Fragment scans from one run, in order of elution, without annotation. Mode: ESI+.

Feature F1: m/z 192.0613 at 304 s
+++ > 40 % at m/z 128.019.
++ 10–40 % at m/z 146.030	100.024.
+ ≤ 10 % at m/z 110.008	105.003	86.993	118.035	151.035	82.014	68.983	123.013	129.020	169.046.

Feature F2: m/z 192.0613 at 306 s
+++ > 40 % at m/z 128.019.
++ 10–40 % at m/z 146.029	100.024.
+ ≤ 10 % at m/z 110.008	105.003	86.993	118.035	151.035	82.014	68.983	123.014	129.020	169.045.

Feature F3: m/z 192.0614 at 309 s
+++ > 40 % at m/z 128.019.
++ 10–40 % at m/z 146.030	100.024.
+ ≤ 10 % at m/z 110.008	105.003	86.993	151.035	118.035	82.014	68.983	129.020	123.014	169.045.

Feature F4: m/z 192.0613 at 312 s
+++ > 40 % at m/z 128.019.
++ 10–40 % at m/z 146.029	100.024.
+ ≤ 10 % at m/z 110.008	105.003	86.993	151.035	118.035	82.014	68.983	129.020	123.013	169.045.

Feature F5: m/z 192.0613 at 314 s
+++ > 40 % at m/z 128.019.
++ 10–40 % at m/z 146.029	100.024.
+ ≤ 10 % at m/z 110.008	105.003	151.035	86.993	118.035	82.014	68.983	129.020	123.013	169.045.

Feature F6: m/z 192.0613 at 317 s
+++ > 40 % at m/z 128.019.
++ 10–40 % at m/z 146.029	100.024.
+ ≤ 10 % at m/z 110.008	105.003	151.035	86.993	118.035	82.014	68.983	129.020	123.013	169.045.

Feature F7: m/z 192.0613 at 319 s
+++ > 40 % at m/z 128.019.
++ 10–40 % at m/z 146.029	100.024.
+ ≤ 10 % at m/z 110.008	86.993	105.003	118.035	151.035	82.014	68.983	129.020	169.045	123.013.

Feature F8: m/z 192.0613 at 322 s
+++ > 40 % at m/z 128.019.
++ 10–40 % at m/z 146.029	100.024	110.008.
+ ≤ 10 % at m/z 105.003	151.035	86.993	118.035	82.014	68.983	129.020	169.045	123.014.

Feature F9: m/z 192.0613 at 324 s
+++ > 40 % at m/z 128.019.
++ 10–40 % at m/z 146.029	100.024.
+ ≤ 10 % at m/z 110.008	105.003	86.993	118.035	151.035	82.014	68.983	129.020	169.045	123.014.

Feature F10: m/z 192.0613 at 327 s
+++ > 40 % at m/z 128.019.
++ 10–40 % at m/z 146.030	100.024.
+ ≤ 10 % at m/z 110.008	105.003	86.993	118.035	151.035	82.014	68.983	129.020	123.014	169.045.

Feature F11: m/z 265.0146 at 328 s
+++ > 40 % at m/z 218.983.
++ 10–40 % at m/z 122.071	190.989	241.999	144.047.
+ ≤ 10 % at m/z 182.902	219.985	200.973	162.994	134.999	81.045	214.104	204.889	65.962	102.102	144.873	93.988.

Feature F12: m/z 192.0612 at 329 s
+++ > 40 % at m/z 128.019.
++ 10–40 % at m/z 146.029	100.024.
+ ≤ 10 % at m/z 110.008	105.003	151.035	86.993	118.035	82.014	68.983	129.020	169.045	123.014.

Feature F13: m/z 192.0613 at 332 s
+++ > 40 % at m/z 128.019.
++ 10–40 % at m/z 146.029	100.024.
+ ≤ 10 % at m/z 110.008	105.003	151.035	86.993	118.035	82.014	68.983	129.020	169.045	123.014.

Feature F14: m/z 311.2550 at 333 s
+++ > 40 % at m/z 311.255.
++ 10–40 % at m/z 265.914	84.960.
+ ≤ 10 % at m/z 288.926	247.903	250.941	260.932	96.035.

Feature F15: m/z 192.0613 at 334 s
+++ > 40 % at m/z 128.019.
++ 10–40 % at m/z 146.029	100.024.
+ ≤ 10 % at m/z 110.008	86.993	105.003	151.035	118.035	82.014	68.983	129.020	169.045	123.014.

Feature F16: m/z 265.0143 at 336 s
+++ > 40 % at m/z 218.983	122.071.
++ 10–40 % at m/z 241.999	190.988.
+ ≤ 10 % at m/z 182.903	144.048	200.972	219.985	162.994	81.045	134.999	218.911	75.053	216.797	168.100	230.015.

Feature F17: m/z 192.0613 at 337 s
+++ > 40 % at m/z 128.019.
++ 10–40 % at m/z 146.029	100.024.
+ ≤ 10 % at m/z 110.008	151.035	86.993	105.003	118.035	82.014	68.983	129.020	123.014	169.046.

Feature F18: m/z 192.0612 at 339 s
+++ > 40 % at m/z 128.019.
++ 10–40 % at m/z 146.029	100.024.
+ ≤ 10 % at m/z 110.008	105.003	86.993	118.035	151.035	82.014	68.983	129.020	169.046	123.013.

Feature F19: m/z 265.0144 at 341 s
+++ > 40 % at m/z 218.983.
++ 10–40 % at m/z 122.071	190.988	241.999.
+ ≤ 10 % at m/z 144.047	182.902	200.973	219.985	162.993	218.912	81.045	82.945	134.998.

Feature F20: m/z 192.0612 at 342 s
+++ > 40 % at m/z 128.019.
++ 10–40 % at m/z 146.029	100.024.
+ ≤ 10 % at m/z 110.008	105.003	151.035	86.993	118.035	82.014	68.983	129.020	123.014	169.045.

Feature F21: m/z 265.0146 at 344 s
+++ > 40 % at m/z 218.983	122.071.
++ 10–40 % at m/z 190.988	241.999	144.047.
+ ≤ 10 % at m/z 182.902	200.972	162.993	81.045	219.985	100.076	172.906	196.076	70.971	79.960.

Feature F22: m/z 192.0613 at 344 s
+++ > 40 % at m/z 128.019.
++ 10–40 % at m/z 146.029	100.024.
+ ≤ 10 % at m/z 110.008	151.035	86.993	105.003	118.035	82.014	68.983	129.020	169.045	123.013.

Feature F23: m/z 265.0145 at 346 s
+++ > 40 % at m/z 218.983	122.071.
++ 10–40 % at m/z 190.988	144.047.
+ ≤ 10 % at m/z 241.999	182.902	200.973	219.985	162.993	218.913	100.075	90.977	81.045	167.215	249.016.

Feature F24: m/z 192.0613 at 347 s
+++ > 40 % at m/z 128.019.
++ 10–40 % at m/z 146.029	100.024.
+ ≤ 10 % at m/z 110.008	86.993	105.003	151.035	118.035	82.014	68.983	129.020	169.045	123.014.

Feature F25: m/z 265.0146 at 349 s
+++ > 40 % at m/z 218.983	122.071.
++ 10–40 % at m/z 190.988	144.047	241.998.
+ ≤ 10 % at m/z 200.972	219.984	182.902	81.045	162.993	172.978	90.977	134.998	223.238	128.981	70.971.

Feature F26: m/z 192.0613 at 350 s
+++ > 40 % at m/z 128.019.
++ 10–40 % at m/z 146.029	100.024.
+ ≤ 10 % at m/z 110.008	86.993	151.035	105.003	118.035	82.014	68.983	129.020	169.045	123.014.

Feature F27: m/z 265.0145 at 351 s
+++ > 40 % at m/z 218.983	122.071.
++ 10–40 % at m/z 190.988	241.999	144.047.
+ ≤ 10 % at m/z 182.903	200.973	219.985	162.994	218.912	218.028	134.999	81.045	195.162	108.018.

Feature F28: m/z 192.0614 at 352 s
+++ > 40 % at m/z 128.019.
++ 10–40 % at m/z 146.029	100.024.
+ ≤ 10 % at m/z 110.008	105.003	151.035	86.993	118.035	82.014	68.983	129.020	123.014	169.045.

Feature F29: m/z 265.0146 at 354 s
+++ > 40 % at m/z 218.983	122.071.
++ 10–40 % at m/z 190.988	241.999	144.047.
+ ≤ 10 % at m/z 200.973	219.984	182.902	162.993	172.978	218.911	81.045	190.915	150.927	137.036	91.039.

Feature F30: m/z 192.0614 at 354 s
+++ > 40 % at m/z 128.019.
++ 10–40 % at m/z 146.029	100.024.
+ ≤ 10 % at m/z 110.008	105.003	151.035	82.014	86.993	118.035	68.983	129.020	169.046	123.014.

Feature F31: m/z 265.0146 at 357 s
+++ > 40 % at m/z 218.983	122.071.
++ 10–40 % at m/z 190.988	144.047	241.999.
+ ≤ 10 % at m/z 200.973	182.902	162.994	153.008	219.985	218.912	148.193	81.045.

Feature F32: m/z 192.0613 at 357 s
+++ > 40 % at m/z 128.019.
++ 10–40 % at m/z 146.029	100.024.
+ ≤ 10 % at m/z 110.008	105.003	118.035	151.035	86.993	82.014	68.983	123.014	129.020	169.045.

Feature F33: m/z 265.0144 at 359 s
+++ > 40 % at m/z 218.983	122.071.
++ 10–40 % at m/z 144.047	190.988	241.999.
+ ≤ 10 % at m/z 182.903	219.985	200.973	218.912	162.994	81.045	124.975	60.908.

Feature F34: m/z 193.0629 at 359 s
+++ > 40 % at m/z 129.020	128.019.
++ 10–40 % at m/z 147.031	146.029	101.025	130.016.
+ ≤ 10 % at m/z 111.009	152.036	100.024	106.004	87.993	119.035	83.015	110.008	69.983	118.035	105.003	86.993.

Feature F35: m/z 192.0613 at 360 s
+++ > 40 % at m/z 128.019.
++ 10–40 % at m/z 146.029	100.024	110.008.
+ ≤ 10 % at m/z 105.003	118.035	86.993	151.035	82.014	68.983	129.020	169.045	123.014.

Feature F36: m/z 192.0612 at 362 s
+++ > 40 % at m/z 128.019.
++ 10–40 % at m/z 146.029	100.024.
+ ≤ 10 % at m/z 110.008	151.035	105.003	86.993	118.035	82.014	68.983	129.020	169.045	123.013.

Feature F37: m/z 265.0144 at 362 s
+++ > 40 % at m/z 218.983	122.071.
++ 10–40 % at m/z 190.988	144.047	241.999.
+ ≤ 10 % at m/z 200.972	162.994	219.984	182.902	100.076	134.998	208.214	67.059.

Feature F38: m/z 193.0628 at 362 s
+++ > 40 % at m/z 129.020.
++ 10–40 % at m/z 128.019	147.031	101.025	146.030.
+ ≤ 10 % at m/z 130.016	111.009	100.024	152.036	106.004	119.035	87.993	105.003	83.015	148.027	86.993	118.035	68.983.

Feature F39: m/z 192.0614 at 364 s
+++ > 40 % at m/z 128.019.
++ 10–40 % at m/z 146.029	100.024.
+ ≤ 10 % at m/z 110.008	151.035	86.993	105.003	118.035	82.014	68.983	129.020	169.045	123.014.

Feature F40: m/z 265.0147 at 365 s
+++ > 40 % at m/z 218.983	122.071.
++ 10–40 % at m/z 190.987	241.999	144.048.
+ ≤ 10 % at m/z 200.972	219.984	100.076	182.902	141.821	81.045	132.966	90.976	98.117	246.222	182.963	79.010	171.892.

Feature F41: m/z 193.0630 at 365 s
+++ > 40 % at m/z 129.020	128.019.
++ 10–40 % at m/z 147.031	101.025	146.029.
+ ≤ 10 % at m/z 130.016	111.009	152.037	100.024	87.994	106.004	119.035	83.015	105.003	86.993	148.027	69.983	118.035.

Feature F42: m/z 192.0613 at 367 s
+++ > 40 % at m/z 128.019.
++ 10–40 % at m/z 146.030	100.024.
+ ≤ 10 % at m/z 110.008	105.003	86.993	151.035	118.035	82.014	68.983	129.020	169.046	123.014.

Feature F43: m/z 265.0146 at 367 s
+++ > 40 % at m/z 218.983	122.071.
++ 10–40 % at m/z 190.989	144.048	241.999.
+ ≤ 10 % at m/z 200.974	182.902	219.984	81.045	134.999	70.066	107.029	66.980.

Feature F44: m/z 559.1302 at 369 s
+++ > 40 % at m/z 559.130.
++ 10–40 % at m/z 91.478.
+ ≤ 10 % at m/z 464.312	108.463	84.873	72.606	96.774	64.842	70.153	53.503.

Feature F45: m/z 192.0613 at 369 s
+++ > 40 % at m/z 128.019.
++ 10–40 % at m/z 146.029	100.024.
+ ≤ 10 % at m/z 110.008	151.035	105.003	86.993	118.035	82.014	68.983	129.020	169.045	123.014.

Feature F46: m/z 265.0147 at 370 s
+++ > 40 % at m/z 218.983	122.071.
++ 10–40 % at m/z 190.988	144.047	241.999.
+ ≤ 10 % at m/z 200.973	182.902	162.994	219.985	100.076	156.835	81.045	198.831	203.877	187.993	224.256	64.939	62.083.

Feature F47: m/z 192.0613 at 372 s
+++ > 40 % at m/z 128.019.
++ 10–40 % at m/z 146.029	100.024.
+ ≤ 10 % at m/z 110.008	86.993	151.035	105.003	118.035	82.014	68.983	129.020	169.045	123.014.

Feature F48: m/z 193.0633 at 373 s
+++ > 40 % at m/z 129.020.
++ 10–40 % at m/z 128.019	147.031	146.030	101.025.
+ ≤ 10 % at m/z 130.016	111.009	152.036	119.036	100.024	106.004	83.015	87.993	69.983	110.008	105.003	86.993	82.014.

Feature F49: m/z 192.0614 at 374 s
+++ > 40 % at m/z 128.019.
++ 10–40 % at m/z 146.030	100.024.
+ ≤ 10 % at m/z 110.008	105.003	151.035	86.993	118.035	82.014	68.983	129.020	123.014	169.046.

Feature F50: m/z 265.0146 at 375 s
+++ > 40 % at m/z 218.983	122.071.
++ 10–40 % at m/z 144.047	190.988	241.999.
+ ≤ 10 % at m/z 200.973	219.985	100.075	218.914	81.045	148.012	82.934.

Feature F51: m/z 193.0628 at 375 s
+++ > 40 % at m/z 129.020	128.019.
++ 10–40 % at m/z 147.031	101.025	146.029	130.017.
+ ≤ 10 % at m/z 106.004	152.036	87.993	100.024	111.009	119.036	83.015	82.014	69.983	86.993	105.003	148.027.

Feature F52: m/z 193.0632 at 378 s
+++ > 40 % at m/z 129.020	147.031.
++ 10–40 % at m/z 128.019	146.030	101.025	130.017.
+ ≤ 10 % at m/z 111.009	106.004	152.036	100.024	87.994	119.036	105.003	86.993	82.014	69.983	83.015	150.102.

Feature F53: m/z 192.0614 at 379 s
+++ > 40 % at m/z 128.019.
++ 10–40 % at m/z 146.029	100.024.
+ ≤ 10 % at m/z 110.008	151.035	105.003	86.993	82.014	118.035	68.983	129.020	169.045	123.014	151.097.

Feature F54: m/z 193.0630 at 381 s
+++ > 40 % at m/z 129.020	128.019.
++ 10–40 % at m/z 147.031	101.025	146.029.
+ ≤ 10 % at m/z 130.017	152.036	111.009	106.004	100.024	87.994	69.983	86.993	119.036	83.015	110.008	105.003	82.014.

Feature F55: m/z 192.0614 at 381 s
+++ > 40 % at m/z 128.019.
++ 10–40 % at m/z 146.030	100.024.
+ ≤ 10 % at m/z 110.008	151.035	86.993	105.003	118.035	82.014	68.983	129.020	169.045	123.014	151.097.

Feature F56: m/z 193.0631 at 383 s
+++ > 40 % at m/z 129.020.
++ 10–40 % at m/z 128.019	147.031	146.030	101.025	130.016.
+ ≤ 10 % at m/z 111.009	106.004	83.015	87.994	100.024	119.036	152.036	86.993	110.009	105.003	82.014	151.035.

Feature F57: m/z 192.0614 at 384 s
+++ > 40 % at m/z 128.019.
++ 10–40 % at m/z 146.029	100.024.
+ ≤ 10 % at m/z 110.008	105.003	86.993	151.035	118.035	82.014	68.983	129.020	123.013	169.045	151.098.

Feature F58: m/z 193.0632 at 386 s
+++ > 40 % at m/z 129.020	128.019	147.031.
++ 10–40 % at m/z 101.025	146.029.
+ ≤ 10 % at m/z 130.016	111.009	100.024	106.004	119.036	152.036	87.994	83.015	86.993	110.008	105.003	118.034	151.098.

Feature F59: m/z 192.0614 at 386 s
+++ > 40 % at m/z 128.019.
++ 10–40 % at m/z 146.029	100.024.
+ ≤ 10 % at m/z 110.008	151.035	105.003	86.993	118.035	82.014	68.983	129.020	169.045	123.014	151.098.

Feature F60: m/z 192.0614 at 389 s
+++ > 40 % at m/z 128.019.
++ 10–40 % at m/z 146.029	100.024.
+ ≤ 10 % at m/z 110.008	151.035	105.003	86.993	118.035	82.014	68.983	151.097	129.020	123.013	169.046	110.071	109.076.

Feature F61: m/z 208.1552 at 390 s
+++ > 40 % at m/z 84.960.
++ 10–40 % at m/z 143.996	102.970	125.986.
+ ≤ 10 % at m/z 162.007	120.980	167.012	56.965.

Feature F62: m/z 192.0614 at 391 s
+++ > 40 % at m/z 128.019.
++ 10–40 % at m/z 146.029	100.024.
+ ≤ 10 % at m/z 110.008	151.035	105.003	118.035	86.993	82.014	68.983	151.097	169.045	129.020	123.013	110.071	175.097.

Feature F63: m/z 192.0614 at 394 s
+++ > 40 % at m/z 128.019.
++ 10–40 % at m/z 146.029	100.024.
+ ≤ 10 % at m/z 110.008	151.035	105.003	86.993	118.035	82.014	68.983	151.097	169.045	129.020	123.013	110.071	109.076	111.079	175.097.

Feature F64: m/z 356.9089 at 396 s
+++ > 40 % at m/z 90.977	288.921.
++ 10–40 % at m/z 220.934.
+ ≤ 10 % at m/z 305.834	299.249	162.139	72.894.

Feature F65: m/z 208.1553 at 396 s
+++ > 40 % at m/z 84.960.
++ 10–40 % at m/z 143.996	102.970	125.986.
+ ≤ 10 % at m/z 162.007	120.981	167.012	56.965	208.155.

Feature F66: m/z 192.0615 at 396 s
+++ > 40 % at m/z 128.019.
++ 10–40 % at m/z 146.030	100.024.
+ ≤ 10 % at m/z 110.008	105.003	86.993	151.035	118.035	82.014	151.098	68.983	110.071	111.079	149.082	129.020	169.045	123.014	175.098.

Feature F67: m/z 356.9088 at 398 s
+++ > 40 % at m/z 90.977	288.921	220.934.
+ ≤ 10 % at m/z 303.110	296.241	50.062	50.077.

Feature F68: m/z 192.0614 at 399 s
+++ > 40 % at m/z 128.019.
++ 10–40 % at m/z 146.029	100.024	110.008.
+ ≤ 10 % at m/z 105.003	151.035	118.035	86.993	82.014	68.983	151.097	129.020	109.076	169.046	110.071	111.079	123.013	175.097.

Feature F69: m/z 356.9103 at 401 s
+++ > 40 % at m/z 90.977	288.922.
++ 10–40 % at m/z 220.934.
+ ≤ 10 % at m/z 75.960	103.076	76.956	97.963	71.921.

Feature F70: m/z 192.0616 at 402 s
+++ > 40 % at m/z 128.019.
++ 10–40 % at m/z 146.030	100.025.
+ ≤ 10 % at m/z 110.009	151.035	86.993	151.098	105.003	118.035	82.014	68.983	110.071	149.082	109.076	175.098	111.079	112.087	150.102.

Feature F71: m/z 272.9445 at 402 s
+++ > 40 % at m/z 90.977.
++ 10–40 % at m/z 204.957.
+ ≤ 10 % at m/z 165.009	174.009	71.026	132.993	60.076	51.942.

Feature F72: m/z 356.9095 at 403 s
+++ > 40 % at m/z 90.977	288.922	220.934.
+ ≤ 10 % at m/z 258.297	159.966	338.868	168.148	58.010.

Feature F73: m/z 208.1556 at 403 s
+++ > 40 % at m/z 84.960.
++ 10–40 % at m/z 143.997	102.970	125.986.
+ ≤ 10 % at m/z 162.007	120.981	208.155	167.013	56.966.

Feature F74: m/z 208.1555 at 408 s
+++ > 40 % at m/z 84.960.
++ 10–40 % at m/z 143.997	102.970	125.986.
+ ≤ 10 % at m/z 162.007	120.981	208.156	150.103	56.966	167.013	124.087	97.076.

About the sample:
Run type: medium control
Method: positive mode LC-MS, Q Exactive
Material: cancer cell extract
Data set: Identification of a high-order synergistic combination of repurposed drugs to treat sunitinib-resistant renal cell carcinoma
